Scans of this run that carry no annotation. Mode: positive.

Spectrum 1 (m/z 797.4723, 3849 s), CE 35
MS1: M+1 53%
peak_mz        rel. int. %
=============================
783.8155       8
779.1479       6
679.9410       6
666.8915       4
665.6149       4
652.3897       4
617.0992       9
599.3216       100
581.9526       4
581.3013       15
558.2220       8
532.3324       4
514.9524       4
468.5160       5
441.2397       33
423.4384       45
419.3160       4
311.2637       8

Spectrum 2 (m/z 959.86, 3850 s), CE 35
peak_mz        rel. int. %
=============================
797.2409       30
635.1552       9
617.0606       36
599.3365       100
581.3475       17
500.9096       5
458.7792       3
441.4292       40
440.7872       3
423.4441       23
405.4561       5
365.2623       2
338.9478       2

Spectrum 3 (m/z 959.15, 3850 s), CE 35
peak_mz        rel. int. %
=============================
846.4121       52
842.9092       82
838.8602       47
681.5972       76
680.5656       100

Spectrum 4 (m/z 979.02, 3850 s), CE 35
peak_mz        rel. int. %
=============================
960.3730       16
959.2586       26
921.7642       22
897.8797       75
892.6219       18
891.4027       87
817.2713       15
816.5875       100
750.1935       21
749.3180       89
703.4868       16
670.7095       20
668.2953       33
661.2313       47
500.1335       20
499.4303       94
441.3106       23
423.2250       20

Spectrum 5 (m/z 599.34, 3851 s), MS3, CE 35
peak_mz        rel. int. %
=============================
581.4048       100
563.7377       3
545.5902       4
529.5421       3
441.4070       43
425.3464       3
423.4507       63
405.3293       22
383.3060       6
381.3568       8
379.2909       8
351.2697       14
327.4387       6
283.1053       4
229.2892       5
203.2240       5
189.0411       4
175.2058       7

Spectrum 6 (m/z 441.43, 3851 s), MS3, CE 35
peak_mz        rel. int. %
=============================
423.4388       100
411.6926       2
405.3058       12
383.4894       3
381.5972       3
343.2789       5
301.3720       4
287.3656       4
273.3468       4
261.1596       5
221.2220       4
219.0801       4
217.2260       4
215.2195       4
207.0861       3
195.1298       3
177.1518       4
175.0487       3

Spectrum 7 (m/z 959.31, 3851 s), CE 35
peak_mz        rel. int. %
=============================
942.7883       25
846.5440       20
842.8057       55
829.5201       30
776.8036       42
652.1872       66
648.4946       15
600.5685       100
558.5688       25
390.4133       38

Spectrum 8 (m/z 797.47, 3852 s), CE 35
peak_mz        rel. int. %
=============================
781.2007       5
779.7932       5
779.0466       6
770.8211       4
724.6611       4
680.4941       6
666.5494       17
665.7205       11
617.1003       43
599.3638       100
581.3956       13
484.9191       5
441.3759       74
425.5233       4
423.4091       42
405.3815       9
381.3119       4
320.8065       8

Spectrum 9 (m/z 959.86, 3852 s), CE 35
peak_mz        rel. int. %
=============================
797.3237       25
796.6680       3
634.9803       9
617.1830       37
616.4587       7
599.3091       100
581.4910       17
580.7989       2
500.9629       4
459.1588       3
441.2896       37
423.3875       31
405.4053       6
321.0311       2

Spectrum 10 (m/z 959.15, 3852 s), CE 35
peak_mz        rel. int. %
=============================
873.4455       100
842.6054       69
534.3731       95
528.6292       36

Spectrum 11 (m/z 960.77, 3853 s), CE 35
peak_mz        rel. int. %
=============================
798.2416       25
797.2794       5
762.2527       3
636.1148       14
618.0488       41
617.0059       14
600.3636       100
599.4938       57
582.4294       24
581.5864       17
459.1271       4
442.2613       25
441.3262       35
424.4445       37
423.3356       16
406.4143       2
366.3789       2
338.8077       4

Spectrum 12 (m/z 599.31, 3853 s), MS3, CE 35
peak_mz        rel. int. %
=============================
581.3934       100
563.6909       3
519.5311       4
441.2886       48
423.3063       54
411.3915       6
405.3437       8
383.5228       4
379.2392       4
369.5777       4
365.2402       3
351.2068       10
295.4742       4
261.1426       4
255.3783       3
247.2442       3
245.2443       3
241.1848       4

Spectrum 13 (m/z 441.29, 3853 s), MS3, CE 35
peak_mz        rel. int. %
=============================
423.3282       100
411.4020       5
405.5217       15
383.3752       5
365.4694       4
311.1104       6
301.2961       6
287.3581       6
269.3166       3
261.2126       4
259.1948       6
247.1567       6
219.1513       14
217.0975       6
201.1974       3
195.1179       8
177.1431       3
146.9775       3

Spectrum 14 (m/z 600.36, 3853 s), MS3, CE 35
peak_mz        rel. int. %
=============================
582.5473       100
581.5806       38
564.4993       14
488.2719       9
454.4540       9
448.4769       7
442.5320       20
441.4754       30
424.5120       50
423.4767       28
422.3970       7
405.9645       24
400.4518       8
376.2823       6
271.4206       6
247.2077       19
228.1559       10
201.1524       8

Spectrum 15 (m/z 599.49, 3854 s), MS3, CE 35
peak_mz        rel. int. %
=============================
581.4465       100
551.0937       4
527.6821       3
441.4233       36
423.5865       45
419.4081       25
405.4247       20
391.3743       9
381.4186       8
365.1252       6
331.1712       4
301.4210       4
246.8480       4
231.4264       6
227.2975       8
216.8736       13
203.1311       7
198.8654       3

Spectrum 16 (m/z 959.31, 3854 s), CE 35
peak_mz        rel. int. %
=============================
941.8357       100
926.4830       23
808.6041       35
792.2818       49
664.3436       28
646.6259       23
610.1615       18
586.3631       42

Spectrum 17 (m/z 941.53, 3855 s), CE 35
peak_mz        rel. int. %
=============================
908.1495       100
907.1100       21
885.5075       34
853.5523       35
828.0030       33
826.6926       16
823.5398       19
810.5532       66
795.4368       15
793.3643       30
780.1895       32
779.2294       30
776.2806       30
738.6052       22
728.6351       18
599.1369       53
581.3737       56
354.8604       16

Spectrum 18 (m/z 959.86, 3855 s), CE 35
peak_mz        rel. int. %
=============================
797.2340       29
635.0753       9
617.1885       33
616.5169       6
599.3159       100
581.4779       17
500.9047       2
441.3004       40
423.3563       31
405.4490       6
320.8161       3

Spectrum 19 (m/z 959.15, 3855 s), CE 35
peak_mz        rel. int. %
=============================
922.3071       100
896.8675       52
842.6827       82
826.5091       73
745.4053       85
641.6573       62
536.6554       38
515.6651       32

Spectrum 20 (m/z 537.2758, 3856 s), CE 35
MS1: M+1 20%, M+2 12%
peak_mz        rel. int. %
=============================
519.3630       8
518.3386       2
388.2430       71
370.3051       4
354.1760       9
331.2317       100
313.1509       22
303.1848       64
285.2955       4
257.3093       4
156.0707       14

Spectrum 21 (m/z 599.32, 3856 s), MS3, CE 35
peak_mz        rel. int. %
=============================
581.4091       100
563.4073       3
471.4402       3
441.4378       28
423.3742       51
421.3918       4
419.5229       7
407.1877       3
405.4766       10
365.2144       5
363.2108       3
351.1829       4
321.3545       4
295.3119       4
271.1949       3
247.2962       6
233.0857       4
215.1304       4

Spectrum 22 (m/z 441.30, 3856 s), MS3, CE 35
peak_mz        rel. int. %
=============================
423.3700       100
411.4508       5
405.3432       7
395.6266       4
383.4284       4
380.7888       3
365.4540       3
300.9895       4
283.3803       3
275.2613       6
261.2101       5
247.1286       6
217.2657       4
215.0533       3
205.2087       3
203.0766       7
187.2395       3
159.0373       4

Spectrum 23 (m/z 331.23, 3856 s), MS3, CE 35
peak_mz        rel. int. %
=============================
303.2128       100
156.0714       13

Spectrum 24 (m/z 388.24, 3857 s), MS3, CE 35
peak_mz        rel. int. %
=============================
370.3368       59
360.2136       7
342.2957       21
331.1315       100
313.0955       4
303.3832       18
302.7588       6
285.0384       4
257.1762       5
182.3724       2
156.1192       20

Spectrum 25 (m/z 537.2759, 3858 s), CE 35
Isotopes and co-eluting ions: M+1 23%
peak_mz        rel. int. %
=============================
519.4534       10
518.6593       3
491.3641       3
406.3811       2
388.3115       68
387.2294       2
370.3350       6
354.2140       5
331.2383       100
313.2046       26
303.2327       72
285.2121       3
257.2765       3
156.1246       14

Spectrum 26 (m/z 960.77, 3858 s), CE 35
peak_mz        rel. int. %
=============================
798.2650       44
797.5056       5
636.1603       7
635.2828       9
618.1137       35
616.9969       21
600.4194       100
599.3946       46
582.3939       21
581.5669       8
501.0103       6
442.3077       42
441.3374       27
424.3726       27
423.3946       12
405.7144       5
321.1961       3
302.8942       3

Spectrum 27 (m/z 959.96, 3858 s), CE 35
peak_mz        rel. int. %
=============================
797.2878       30
635.1523       7
620.8433       3
617.0814       39
616.4373       4
599.2950       100
581.4811       19
580.8516       2
500.9755       3
458.9521       2
441.3843       48
423.3367       33
405.4610       6
338.9932       2

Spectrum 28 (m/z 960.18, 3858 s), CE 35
peak_mz        rel. int. %
=============================
797.2714       28
796.6116       3
782.9717       3
634.9660       8
621.1443       2
617.0882       35
616.4445       4
599.3031       100
581.3479       19
501.0101       2
441.3035       39
423.3472       31
405.3760       6
320.8320       2

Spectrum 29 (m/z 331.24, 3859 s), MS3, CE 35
peak_mz        rel. int. %
=============================
303.1975       100
156.1131       12

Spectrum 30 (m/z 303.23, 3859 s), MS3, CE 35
peak_mz        rel. int. %
=============================
286.3097       5
285.2976       6
257.3076       10
240.3951       3
156.0089       100

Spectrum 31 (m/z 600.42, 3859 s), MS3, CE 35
peak_mz        rel. int. %
=============================
582.8491       41
582.2266       100
570.3942       24
424.4452       71
408.3877       22
406.5532       58
383.5768       30
370.4886       33
366.3295       53
352.3703       44
330.3438       82
329.5957       41
309.1663       37
253.0613       31
249.0428       31
245.2235       21
218.3471       49
177.2210       27

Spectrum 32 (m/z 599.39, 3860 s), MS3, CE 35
peak_mz        rel. int. %
=============================
581.5543       100
441.1012       11
423.7700       15
419.0957       16
411.2612       10
361.4655       9
218.9416       8
214.7887       5

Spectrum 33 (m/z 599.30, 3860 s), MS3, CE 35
peak_mz        rel. int. %
=============================
581.4733       100
563.5296       2
551.6581       3
441.3189       41
423.4647       61
421.4228       4
405.3071       17
381.2015       4
365.5027       8
351.1964       4
287.1408       2
245.2782       4
233.3192       3
219.0465       3
215.1571       4
203.1184       3
200.9634       3
190.9313       3

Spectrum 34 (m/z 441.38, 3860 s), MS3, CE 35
peak_mz        rel. int. %
=============================
423.4171       100
411.2318       4
405.3703       20
397.6949       4
365.5113       7
341.4108       6
329.2993       5
299.2667       3
275.2624       6
261.2668       4
259.3524       6
247.1878       7
245.2924       3
243.3000       4
228.9672       3
217.2278       4
215.0696       9
207.2334       3

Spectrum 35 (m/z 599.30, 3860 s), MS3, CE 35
peak_mz        rel. int. %
=============================
581.4519       100
563.3617       5
477.3525       5
441.3718       41
423.4518       74
419.3102       6
411.5163       4
405.5208       32
379.3301       5
365.4021       6
350.7814       5
313.3716       5
295.5427       4
268.9745       7
247.4062       4
246.7765       8
232.9876       4
203.1238       6

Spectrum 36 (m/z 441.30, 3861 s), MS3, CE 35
peak_mz        rel. int. %
=============================
423.4426       100
405.4620       5
327.4753       3
313.2341       5
309.1371       3
283.3689       2
275.2040       2
273.4646       2
267.2132       2
247.2283       3
233.1239       4
231.0735       4
207.2268       3
203.1059       5
201.0708       3

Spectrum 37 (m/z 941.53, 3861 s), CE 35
peak_mz        rel. int. %
=============================
932.1841       65
924.8375       55
923.4114       99
897.4763       65
877.3712       73
836.9872       47
814.2944       37
808.6163       22
761.5268       32
750.2853       18
745.1085       40
697.2502       65
642.3759       30
615.3500       96
599.2098       100
581.3497       88
438.8901       24
413.3425       29

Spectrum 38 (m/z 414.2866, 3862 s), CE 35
peak_mz        rel. int. %
=============================
396.3192       100
378.3313       52
360.3265       5
326.3612       2
286.1360       4

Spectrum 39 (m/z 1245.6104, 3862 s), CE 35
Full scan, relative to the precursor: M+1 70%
peak_mz        rel. int. %
=============================
1129.8894      46
1116.1389      63
1113.7314      89
1112.8130      30
1095.4209      100
1061.6324      72
1044.3326      39
1027.4178      43
1000.6682      57
999.3813       46
996.7419       57
982.5762       29
926.5006       71
885.4924       84
772.4114       30
770.2191       39
649.2380       42
574.5867       45

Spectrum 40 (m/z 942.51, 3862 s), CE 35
peak_mz        rel. int. %
=============================
925.9292       64
924.9192       32
920.2216       100
907.6893       67
894.1125       55
891.3779       63
872.4343       89
856.6656       50
847.8506       30
829.8908       45
730.3516       48
698.2829       25
697.5326       74
631.9913       27
598.3121       24
577.4986       39
406.4233       24
362.2368       24

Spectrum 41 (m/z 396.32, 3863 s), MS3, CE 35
peak_mz        rel. int. %
=============================
378.2982       100
360.3861       7
350.2814       2
326.2647       6
296.3026       2
295.2483       3
277.2687       3
268.1815       4

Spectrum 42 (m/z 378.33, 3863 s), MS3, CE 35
peak_mz        rel. int. %
=============================
360.3365       92
342.2788       9
332.5253       100
280.1821       17
277.2867       44
266.1291       19
259.3275       64
241.2783       25
196.3155       13
175.1602       14
170.9875       9
159.1314       7
137.1439       15

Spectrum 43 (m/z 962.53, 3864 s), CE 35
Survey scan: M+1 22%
peak_mz        rel. int. %
=============================
934.7106       86
773.7365       63
770.5338       49
710.5757       54
682.6853       100
497.1414       84
425.2745       80
303.8484       58

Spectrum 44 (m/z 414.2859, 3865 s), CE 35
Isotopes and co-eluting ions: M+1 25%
peak_mz        rel. int. %
=============================
396.3785       100
377.8756       10
360.1992       7
344.2325       4
295.3033       2

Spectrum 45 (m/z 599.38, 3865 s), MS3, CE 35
peak_mz        rel. int. %
=============================
581.3869       100
511.3082       14
445.4414       23
441.2765       10
440.6503       8
423.4540       70
383.3801       8
351.2982       15
305.2032       20
295.2921       8
275.2438       8
265.6285       15
255.5006       8
246.9535       7
227.4444       7
221.0518       7
217.0235       11
215.0581       19

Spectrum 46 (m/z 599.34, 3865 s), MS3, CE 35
peak_mz        rel. int. %
=============================
581.3885       100
441.2942       31
423.4071       47
421.3697       3
419.3157       5
405.4081       22
381.4127       3
379.3280       4
365.2397       8
363.1761       3
351.2371       13
283.1190       3
281.2147       5
269.2335       4
247.1747       4
227.0841       5
217.1658       3
215.1566       5

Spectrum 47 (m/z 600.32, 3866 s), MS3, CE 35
peak_mz        rel. int. %
=============================
582.4285       78
581.4113       100
563.6265       6
442.4242       18
441.3036       36
424.4823       35
423.2957       42
419.3984       5
406.3036       7
405.4886       16
404.6924       7
379.3401       6
365.1807       12
352.3677       5
351.2243       8
283.1904       5
247.1011       5
229.1970       4

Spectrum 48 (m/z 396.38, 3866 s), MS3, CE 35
peak_mz        rel. int. %
=============================
378.3293       100
360.3694       9
326.3708       2
296.2274       3
280.3442       2
277.3826       3
268.1692       2

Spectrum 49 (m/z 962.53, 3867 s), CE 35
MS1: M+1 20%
peak_mz        rel. int. %
=============================
929.4990       54
919.2113       98
847.4056       59
844.4831       43
831.4510       41
830.6758       73
817.6227       31
806.0334       24
799.3036       66
761.3007       82
694.2303       44
619.4888       59
605.3475       47
507.2289       100
340.2787       49

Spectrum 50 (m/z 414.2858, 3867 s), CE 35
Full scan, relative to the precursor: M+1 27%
peak_mz        rel. int. %
=============================
396.3705       100
378.4292       42
360.1941       4
286.2580       5
259.2793       4

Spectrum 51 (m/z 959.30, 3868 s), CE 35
peak_mz        rel. int. %
=============================
940.5574       77
927.8052       100
900.0068       53
846.7319       26
821.3884       32
670.4381       65
664.2604       24
599.8351       24
569.9524       37
551.4935       50
423.2964       44
399.9062       76

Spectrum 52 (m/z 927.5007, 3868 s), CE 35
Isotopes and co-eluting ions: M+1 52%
peak_mz        rel. int. %
=============================
919.2877       100
890.6010       84
796.3599       35
714.7329       38
650.4417       15
582.2820       19
487.5873       27

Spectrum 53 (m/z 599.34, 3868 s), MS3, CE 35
peak_mz        rel. int. %
=============================
581.4067       100
441.3144       29
423.4194       53
421.4064       3
419.2253       4
405.3689       16
379.3625       3
365.2194       9
351.1772       5
283.3465       3
281.2814       3
257.2562       3
247.1086       3
233.0470       3
229.2389       4
227.2115       3
215.0892       3
203.1030       3

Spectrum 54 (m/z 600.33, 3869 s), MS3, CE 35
peak_mz        rel. int. %
=============================
582.5624       100
581.4510       67
442.4659       19
441.3217       22
424.3669       50
423.3635       43
420.2876       3
406.4312       19
405.3619       11
378.9099       4
366.2928       5
365.1664       7
351.2749       7
281.3589       8
255.2378       5
247.1726       3
227.2486       5
215.1294       6

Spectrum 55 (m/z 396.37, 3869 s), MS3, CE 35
peak_mz        rel. int. %
=============================
378.3241       100
360.3959       8
332.4532       3
326.2181       3
277.3083       4
268.2343       2

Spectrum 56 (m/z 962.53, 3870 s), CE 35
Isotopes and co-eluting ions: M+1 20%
peak_mz        rel. int. %
=============================
944.9474       48
917.0444       39
847.5474       20
842.4821       33
829.5381       19
814.6484       21
806.2542       100
800.2307       25
718.5263       18
709.1864       18
668.5207       25
650.3190       24
632.0067       20
602.2774       19
584.5903       22
534.4365       19
413.1466       29
360.3308       41

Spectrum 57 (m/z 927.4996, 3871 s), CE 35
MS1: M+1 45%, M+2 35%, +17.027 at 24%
peak_mz        rel. int. %
=============================
918.8868       64
909.7177       57
860.9177       23
809.7842       33
794.6807       30
789.6237       23
784.5016       57
777.6586       25
762.4553       21
754.0874       65
696.4638       24
639.3137       100
592.9691       33
558.6993       37
552.6908       15
479.3391       37

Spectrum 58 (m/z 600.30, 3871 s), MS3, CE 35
peak_mz        rel. int. %
=============================
582.4915       28
581.4431       100
563.4612       7
442.5169       7
441.3405       57
424.4356       21
423.3742       56
411.4573       6
405.3699       27
365.2073       10
351.3406       16
281.3869       11
267.1578       6
247.1849       6
233.1971       10
217.1351       6
215.1548       8
203.1772       6

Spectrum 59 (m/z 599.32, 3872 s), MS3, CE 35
peak_mz        rel. int. %
=============================
581.4160       100
563.3358       6
485.5066       3
441.3373       25
423.4642       47
405.3367       17
403.4681       4
383.4520       3
367.4829       3
365.6973       3
365.0569       6
363.3116       3
351.2122       6
241.2318       4
227.2863       3
215.1137       7
203.2117       4
189.1153       3

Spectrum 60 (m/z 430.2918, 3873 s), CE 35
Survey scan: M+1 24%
peak_mz        rel. int. %
=============================
412.2454       100
408.0262       2
394.2912       4
384.3166       59
299.2637       62
273.2532       36
210.1719       8

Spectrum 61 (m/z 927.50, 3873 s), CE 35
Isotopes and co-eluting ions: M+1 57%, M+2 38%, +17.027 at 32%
peak_mz        rel. int. %
=============================
909.8525       100
905.1830       23
893.6949       56
871.1845       30
819.7606       49
814.5740       84
809.8076       78
761.4576       72
760.2218       22
752.5670       39
742.6100       37
657.3035       28
607.3547       38
581.1650       39
569.4224       38
529.4468       88
484.1245       86
318.3111       47

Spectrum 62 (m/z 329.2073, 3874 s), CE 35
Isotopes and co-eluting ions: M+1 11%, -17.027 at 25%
peak_mz        rel. int. %
=============================
311.1708       10
285.1703       100
239.0933       2
169.9904       2

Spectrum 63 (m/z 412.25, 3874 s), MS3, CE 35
peak_mz        rel. int. %
=============================
394.2507       13
384.2301       100
366.3094       17
286.1935       24
268.2083       19
210.0714       20

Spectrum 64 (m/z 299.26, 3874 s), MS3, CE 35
peak_mz        rel. int. %
=============================
227.0879       4
210.0702       100
172.9746       12
129.0371       4

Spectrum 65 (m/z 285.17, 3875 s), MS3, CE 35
peak_mz        rel. int. %
=============================
267.1533       25
257.2844       6
241.2516       18
239.1525       100
211.1464       3
200.0664       18
182.0479       12
172.0790       6
169.9602       3
158.2480       3
153.9529       35
126.0315       67
113.9924       16
97.8707        3

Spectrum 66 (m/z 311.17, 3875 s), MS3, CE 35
peak_mz        rel. int. %
=============================
293.2354       57
283.0129       21
267.1452       62
265.1741       100
248.2299       8
247.1434       9
221.1668       18
200.0905       12
182.0341       13
170.1590       14
158.1435       25
154.0096       14
151.9614       16
137.2273       15
136.0280       16
134.0287       17
126.0305       18
110.1586       8

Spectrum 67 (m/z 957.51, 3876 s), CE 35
peak_mz        rel. int. %
=============================
908.2839       26
905.3979       76
886.6978       64
871.5703       37
851.5392       30
825.4521       96
822.5463       38
780.5763       100
725.0677       45
711.4980       35
692.4805       29
677.5294       29
656.0110       42
617.5215       33
544.5937       47
429.9894       26
418.1649       34
327.9949       26

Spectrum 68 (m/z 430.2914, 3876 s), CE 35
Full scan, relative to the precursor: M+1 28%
peak_mz        rel. int. %
=============================
412.2387       100
384.2252       57
299.2714       56
273.2309       25
210.0987       7

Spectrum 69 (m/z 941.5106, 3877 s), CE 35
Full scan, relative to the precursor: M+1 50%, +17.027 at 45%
peak_mz        rel. int. %
=============================
926.9084       33
925.8557       89
920.0294       32
917.6973       54
906.1582       65
899.1575       31
868.1553       44
860.4206       39
855.7778       48
844.6395       56
825.9725       96
812.6817       45
811.8264       50
784.8646       100
759.0063       37
711.4454       58
613.5190       42
447.8456       31

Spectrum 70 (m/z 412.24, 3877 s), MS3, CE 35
peak_mz        rel. int. %
=============================
394.2787       12
384.2988       100
366.3264       14
286.1582       19
268.2002       18
210.1051       15

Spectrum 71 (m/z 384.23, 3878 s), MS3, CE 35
peak_mz        rel. int. %
=============================
366.1919       15
313.3235       2
299.2521       100
273.2842       31
210.1330       4

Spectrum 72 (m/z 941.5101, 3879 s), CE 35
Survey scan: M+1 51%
peak_mz        rel. int. %
=============================
933.2584       39
924.2721       77
915.6486       69
903.0034       38
897.0126       100
885.7579       46
846.9479       55
809.0824       34
803.6214       40
791.8644       42
775.5679       43
764.8024       31
711.6100       37
709.9483       47
647.8469       34
552.3019       46
398.1929       29
339.1155       53

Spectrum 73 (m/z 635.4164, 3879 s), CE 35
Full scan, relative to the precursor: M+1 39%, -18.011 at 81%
peak_mz        rel. int. %
=============================
626.5748       34
624.0872       30
617.4993       100
612.1132       39
589.4420       25
578.6830       32
557.5324       25
554.3976       43
548.1754       32
540.7913       27
532.8323       38
502.2077       27
496.1541       30
476.3639       37
441.4673       40
402.7263       36
356.1813       33
317.7987       41

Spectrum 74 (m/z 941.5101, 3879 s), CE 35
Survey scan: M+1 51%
peak_mz        rel. int. %
=============================
909.0580       50
904.4286       53
899.6008       68
897.0616       90
891.2631       87
855.5869       100
778.6859       32
773.1393       36
768.3080       47
762.2491       45
758.2472       86
752.4418       41
731.3495       49
711.9301       47
699.3128       32
668.0580       54
579.4241       97
485.4089       37

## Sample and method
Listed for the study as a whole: food metagenome, blank sample
Mass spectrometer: LTQ-FT (Thermo Fisher Scientific)
Sample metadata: organism: food metagenome; food: Natto
Data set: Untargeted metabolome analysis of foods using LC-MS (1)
